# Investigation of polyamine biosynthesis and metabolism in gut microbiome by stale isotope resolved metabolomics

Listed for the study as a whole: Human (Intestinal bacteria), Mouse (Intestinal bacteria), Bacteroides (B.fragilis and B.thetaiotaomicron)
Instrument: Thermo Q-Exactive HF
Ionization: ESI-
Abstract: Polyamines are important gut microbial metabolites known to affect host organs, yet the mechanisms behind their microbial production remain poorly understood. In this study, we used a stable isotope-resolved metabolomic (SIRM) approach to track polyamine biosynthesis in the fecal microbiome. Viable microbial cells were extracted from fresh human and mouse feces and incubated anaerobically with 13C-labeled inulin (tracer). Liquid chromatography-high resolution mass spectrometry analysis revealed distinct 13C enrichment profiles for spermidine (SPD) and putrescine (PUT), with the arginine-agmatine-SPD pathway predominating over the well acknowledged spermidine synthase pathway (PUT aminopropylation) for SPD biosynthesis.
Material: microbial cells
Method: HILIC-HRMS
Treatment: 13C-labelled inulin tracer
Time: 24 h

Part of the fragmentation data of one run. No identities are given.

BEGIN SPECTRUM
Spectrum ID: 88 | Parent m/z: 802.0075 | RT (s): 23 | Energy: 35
#mass,Relative
57.5516,1.000
232.7103,0.969
96.7461,0.940
119.3841,0.932
56.7588,0.860
87.9547,0.851
END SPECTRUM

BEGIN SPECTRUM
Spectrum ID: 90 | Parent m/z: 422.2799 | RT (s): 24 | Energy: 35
#mass,Relative
243.0807,1.000
129.3008,0.988
66.3508,0.911
58.9851,0.879
242.9118,0.877
144.6252,0.869
270.6017,0.803
END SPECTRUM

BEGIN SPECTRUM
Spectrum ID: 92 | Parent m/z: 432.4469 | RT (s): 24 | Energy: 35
#mass,Relative
407.2757,1.000
269.2542,0.925
105.9575,0.921
135.8700,0.832
70.9681,0.800
82.0184,0.785
END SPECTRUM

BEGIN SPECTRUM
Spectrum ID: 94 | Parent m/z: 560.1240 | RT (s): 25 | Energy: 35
#mass,Relative
163.1768,1.000
479.9595,0.998
305.3756,0.963
279.1246,0.945
142.1291,0.920
156.0730,0.917
298.7874,0.829
207.7671,0.827
119.0309,0.792
END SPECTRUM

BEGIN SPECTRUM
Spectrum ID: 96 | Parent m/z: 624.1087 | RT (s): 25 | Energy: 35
#mass,Relative
565.8389,1.000
513.4583,0.978
159.1428,0.977
184.8881,0.901
119.8484,0.862
END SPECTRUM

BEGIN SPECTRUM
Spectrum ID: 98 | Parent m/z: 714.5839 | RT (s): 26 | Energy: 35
#mass,Relative
649.8569,1.000
114.8434,0.960
627.8793,0.948
573.3827,0.843
78.0066,0.769
151.1720,0.742
END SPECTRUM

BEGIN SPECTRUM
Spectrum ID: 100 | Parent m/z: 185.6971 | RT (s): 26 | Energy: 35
#mass,Relative
81.3254,1.000
121.2255,0.967
127.4942,0.908
74.7210,0.841
94.3118,0.760
END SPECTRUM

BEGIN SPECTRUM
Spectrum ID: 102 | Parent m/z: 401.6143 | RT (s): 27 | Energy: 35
#mass,Relative
229.2910,1.000
93.5995,0.927
189.7499,0.913
164.9459,0.912
72.7015,0.887
122.5242,0.867
83.3899,0.844
167.2285,0.831
55.5715,0.701
50.7903,0.687
56.3079,0.641
54.0345,0.612
END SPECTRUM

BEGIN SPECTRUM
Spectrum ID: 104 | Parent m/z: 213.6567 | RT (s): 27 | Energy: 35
#mass,Relative
115.7678,1.000
114.1296,0.910
88.4387,0.885
END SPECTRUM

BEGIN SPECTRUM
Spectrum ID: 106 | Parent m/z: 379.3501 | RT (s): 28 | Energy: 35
#mass,Relative
368.8669,1.000
139.8761,0.847
74.8729,0.789
57.0707,0.712
END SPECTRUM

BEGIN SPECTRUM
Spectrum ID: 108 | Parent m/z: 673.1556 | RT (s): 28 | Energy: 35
#mass,Relative
645.4569,1.000
80.8580,0.946
51.7778,0.824
112.8612,0.792
73.6998,0.667
58.0515,0.638
END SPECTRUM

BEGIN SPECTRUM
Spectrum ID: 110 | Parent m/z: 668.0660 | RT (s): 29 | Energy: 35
#mass,Relative
163.2144,1.000
210.0185,0.988
154.9105,0.910
209.2619,0.875
END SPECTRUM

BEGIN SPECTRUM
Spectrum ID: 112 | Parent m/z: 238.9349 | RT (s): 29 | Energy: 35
#mass,Relative
125.7572,1.000
124.1012,0.978
234.3098,0.945
120.3161,0.882
117.3615,0.813
71.4591,0.802
146.0592,0.800
100.3777,0.796
77.9276,0.778
END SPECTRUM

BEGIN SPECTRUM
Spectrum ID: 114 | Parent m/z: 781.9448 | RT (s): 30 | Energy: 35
#mass,Relative
399.1772,1.000
276.5669,0.918
93.6416,0.901
100.0191,0.742
119.5453,0.725
END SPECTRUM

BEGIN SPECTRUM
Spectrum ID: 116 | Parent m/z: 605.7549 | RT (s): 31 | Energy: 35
#mass,Relative
115.8720,1.000
289.1796,0.974
315.8499,0.879
59.9169,0.838
344.9686,0.811
74.0405,0.791
296.0491,0.778
END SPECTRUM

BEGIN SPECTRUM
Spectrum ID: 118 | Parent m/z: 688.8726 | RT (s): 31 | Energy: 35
#mass,Relative
465.1439,1.000
351.4024,0.777
136.1711,0.767
118.8528,0.694
53.9183,0.599
END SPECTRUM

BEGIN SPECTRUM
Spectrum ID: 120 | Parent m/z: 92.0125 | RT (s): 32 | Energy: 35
#mass,Relative
51.5651,1.000
57.0367,0.921
END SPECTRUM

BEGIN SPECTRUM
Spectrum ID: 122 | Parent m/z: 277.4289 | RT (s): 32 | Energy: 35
#mass,Relative
231.8603,1.000
244.8998,0.878
219.8330,0.808
110.8851,0.793
END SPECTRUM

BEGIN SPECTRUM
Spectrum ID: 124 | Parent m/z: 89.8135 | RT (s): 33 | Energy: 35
#mass,Relative
73.5439,1.000
60.9612,0.924
62.3968,0.905
END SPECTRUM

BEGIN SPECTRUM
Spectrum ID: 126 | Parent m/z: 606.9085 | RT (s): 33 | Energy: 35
#mass,Relative
63.1619,1.000
143.8236,0.878
80.5444,0.838
206.8702,0.817
58.8841,0.706
61.8862,0.688
END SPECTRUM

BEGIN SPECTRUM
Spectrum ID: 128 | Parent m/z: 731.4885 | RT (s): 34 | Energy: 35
#mass,Relative
471.9881,1.000
187.0589,0.977
97.0180,0.932
106.1057,0.901
73.8764,0.852
END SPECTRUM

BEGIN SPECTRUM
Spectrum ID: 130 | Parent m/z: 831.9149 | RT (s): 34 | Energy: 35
#mass,Relative
814.4214,1.000
705.2281,0.958
307.2335,0.902
108.9452,0.875
118.1310,0.831
458.1443,0.809
296.8715,0.730
END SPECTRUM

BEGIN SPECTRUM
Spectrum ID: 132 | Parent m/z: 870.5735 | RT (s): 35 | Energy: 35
#mass,Relative
633.5497,1.000
219.8411,0.849
253.8318,0.843
307.0308,0.808
67.9428,0.694
END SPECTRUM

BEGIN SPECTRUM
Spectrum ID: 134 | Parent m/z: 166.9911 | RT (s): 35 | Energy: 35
#mass,Relative
68.9936,1.000
166.9912,0.055
END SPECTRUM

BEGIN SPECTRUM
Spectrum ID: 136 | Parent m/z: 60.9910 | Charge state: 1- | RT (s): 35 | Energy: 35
#mass,Relative
60.9911,1.000
END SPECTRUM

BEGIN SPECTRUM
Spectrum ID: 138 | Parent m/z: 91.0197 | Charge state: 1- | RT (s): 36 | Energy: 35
#mass,Relative
74.9886,1.000
91.0198,0.241
59.9653,0.047
75.9881,0.044
75.9600,0.040
END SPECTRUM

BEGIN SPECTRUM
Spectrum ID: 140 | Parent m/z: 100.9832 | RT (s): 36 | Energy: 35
#mass,Relative
56.9938,1.000
60.9910,0.359
61.9861,0.051
END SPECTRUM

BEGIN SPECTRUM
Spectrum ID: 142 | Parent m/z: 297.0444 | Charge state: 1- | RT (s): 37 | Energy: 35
#mass,Relative
297.0446,1.000
149.0071,0.919
264.9821,0.533
281.0135,0.302
265.9828,0.100
282.9933,0.093
150.0067,0.076
223.0255,0.057
282.0136,0.057
74.9884,0.035
92.9988,0.032
END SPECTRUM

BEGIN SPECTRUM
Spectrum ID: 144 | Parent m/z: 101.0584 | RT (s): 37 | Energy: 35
#mass,Relative
101.0585,1.000
56.9938,0.738
60.9910,0.263
61.9861,0.039
END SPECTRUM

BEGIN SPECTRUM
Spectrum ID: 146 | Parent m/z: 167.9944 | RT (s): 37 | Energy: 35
#mass,Relative
68.9936,1.000
69.9969,0.031
END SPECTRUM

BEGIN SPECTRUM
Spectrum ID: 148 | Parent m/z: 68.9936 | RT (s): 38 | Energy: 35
#mass,Relative
68.9936,1.000
68.0121,0.010
END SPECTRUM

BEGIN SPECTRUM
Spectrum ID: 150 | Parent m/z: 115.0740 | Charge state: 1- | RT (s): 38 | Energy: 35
#mass,Relative
115.0740,1.000
71.0117,0.315
83.0116,0.243
72.0149,0.012
END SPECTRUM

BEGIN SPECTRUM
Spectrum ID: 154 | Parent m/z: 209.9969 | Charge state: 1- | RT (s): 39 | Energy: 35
#mass,Relative
68.9936,1.000
166.0518,0.993
166.9913,0.565
142.9901,0.323
121.0271,0.271
170.9850,0.214
104.9934,0.196
80.0694,0.143
76.0918,0.140
152.1005,0.138
END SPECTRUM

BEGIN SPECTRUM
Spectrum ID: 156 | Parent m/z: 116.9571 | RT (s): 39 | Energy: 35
#mass,Relative
60.9911,1.000
72.9675,0.383
99.9236,0.079
73.0272,0.048
END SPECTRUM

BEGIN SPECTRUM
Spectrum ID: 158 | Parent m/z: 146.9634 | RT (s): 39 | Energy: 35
#mass,Relative
61.9863,1.000
END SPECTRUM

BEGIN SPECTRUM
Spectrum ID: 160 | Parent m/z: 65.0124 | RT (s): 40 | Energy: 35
#mass,Relative
65.0124,1.000
63.9905,0.030
64.0047,0.011
END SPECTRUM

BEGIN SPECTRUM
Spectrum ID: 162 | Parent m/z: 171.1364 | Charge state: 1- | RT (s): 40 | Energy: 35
#mass,Relative
171.1366,1.000
127.0740,0.062
END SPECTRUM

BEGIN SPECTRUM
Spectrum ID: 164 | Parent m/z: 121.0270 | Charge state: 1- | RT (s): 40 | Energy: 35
#mass,Relative
93.0322,1.000
121.0271,0.421
94.0356,0.057
END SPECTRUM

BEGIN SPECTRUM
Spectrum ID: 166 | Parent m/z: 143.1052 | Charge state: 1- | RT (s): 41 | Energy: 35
#mass,Relative
143.1053,1.000
99.9235,0.074
99.0426,0.037
89.0125,0.007
54.0564,0.006
END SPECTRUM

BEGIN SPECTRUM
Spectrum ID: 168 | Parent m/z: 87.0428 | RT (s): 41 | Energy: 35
#mass,Relative
87.0429,1.000
85.9974,0.125
87.0064,0.018
86.0225,0.008
END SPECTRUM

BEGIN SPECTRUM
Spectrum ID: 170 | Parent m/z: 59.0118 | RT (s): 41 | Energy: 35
#mass,Relative
59.0118,1.000
57.9737,0.011
END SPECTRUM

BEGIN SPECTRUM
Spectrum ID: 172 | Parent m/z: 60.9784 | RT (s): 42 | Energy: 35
#mass,Relative
60.9911,1.000
END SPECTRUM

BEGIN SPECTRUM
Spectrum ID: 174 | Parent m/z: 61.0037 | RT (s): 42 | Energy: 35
#mass,Relative
60.9911,1.000
59.9833,0.006
END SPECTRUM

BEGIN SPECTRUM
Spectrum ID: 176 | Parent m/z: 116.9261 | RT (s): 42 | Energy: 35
#mass,Relative
116.9261,1.000
60.9911,0.678
72.9675,0.224
99.9234,0.149
73.0274,0.035
END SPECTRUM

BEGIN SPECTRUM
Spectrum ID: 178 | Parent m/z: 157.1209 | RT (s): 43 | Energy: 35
#mass,Relative
157.1209,1.000
97.0634,0.016
113.0583,0.008
116.9259,0.007
END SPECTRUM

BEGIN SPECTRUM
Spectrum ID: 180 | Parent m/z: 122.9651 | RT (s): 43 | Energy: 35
#mass,Relative
56.9938,1.000
52.0173,0.370
59.9832,0.250
80.0119,0.236
94.0355,0.134
95.0116,0.062
END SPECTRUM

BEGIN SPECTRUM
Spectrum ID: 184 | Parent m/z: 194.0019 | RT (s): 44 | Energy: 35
#mass,Relative
130.9902,1.000
166.9912,0.493
132.9881,0.381
152.9946,0.341
68.9936,0.153
176.8929,0.130
156.9179,0.113
121.0267,0.091
121.9759,0.089
END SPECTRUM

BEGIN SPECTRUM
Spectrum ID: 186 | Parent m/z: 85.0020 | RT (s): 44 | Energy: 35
#mass,Relative
85.0020,1.000
57.9914,0.077
53.0646,0.014
82.0338,0.014
END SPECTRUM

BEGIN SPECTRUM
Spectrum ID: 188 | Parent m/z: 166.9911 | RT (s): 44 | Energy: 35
#mass,Relative
68.9936,1.000
166.9912,0.056
END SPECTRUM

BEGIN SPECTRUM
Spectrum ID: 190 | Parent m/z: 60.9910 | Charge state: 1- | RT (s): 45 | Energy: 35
#mass,Relative
60.9911,1.000
END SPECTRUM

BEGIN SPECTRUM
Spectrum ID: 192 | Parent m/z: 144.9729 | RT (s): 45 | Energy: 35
#mass,Relative
56.9938,1.000
102.0536,0.698
61.9862,0.423
128.0327,0.322
99.9234,0.216
100.9833,0.145
60.9910,0.144
101.9785,0.112
100.9234,0.032
118.0279,0.031
END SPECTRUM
